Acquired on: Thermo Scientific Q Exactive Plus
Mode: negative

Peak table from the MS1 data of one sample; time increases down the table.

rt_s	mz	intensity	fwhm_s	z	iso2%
77	110.0246	1.2e5	3	-	-
77	166.0985	1.1e5	4	-	-
77	310.0962	1.0e5	6	-	-
78	230.0669	6.4e5	8	-	-
78	174.0772	6.2e5	10	-	-
78	211.0724	9.0e4	11	-	-
79	180.0303	9.0e5	3	-	-
79	195.0332	3.3e5	5	-	-
79	222.0445	2.7e5	4	-	-
79	136.0403	1.7e5	3	-	-
79	102.0559	1.5e5	8	-	-
79	213.1246	1.0e5	6	-	-
79	222.9917	5.0e5	5	-	-
79	144.0666	4.5e5	5	-	-
79	170.0459	4.4e5	7	-	-
79	434.1709	2.7e5	5	-	-
79	171.0412	2.0e5	5	-	-
79	645.1880	1.4e5	4	-	-
79	154.0509	8.7e4	7	-	-
80	373.1726	2.7e5	4	-	-
80	258.1823	1.6e5	4	-	-
80	288.1089	1.2e5	6	-	-
80	267.1462	9.4e4	5	-	-
80	306.0579	8.7e4	7	-	-
81	257.0780	3.0e5	6	-	-
81	100.0403	1.4e5	10	-	-
81	144.0302	1.4e5	10	-	-
81	230.0305	1.4e5	5	-	-
81	255.1352	1.3e5	3	-	-
81	327.1309	1.2e5	5	-	-
81	230.1033	1.1e5	6	-	-
81	410.1202	1.0e5	4	-	-
81	461.0650	1.0e5	4	-	-
81	418.1944	9.1e4	3	-	-
82	203.1038	6.4e5	4	1	-
82	383.1222	4.8e5	4	-	-
82	318.1305	4.0e5	4	-	-
82	244.0826	3.7e5	6	-	-
82	231.1350	3.7e5	4	-	-
82	226.0721	3.6e5	5	-	-
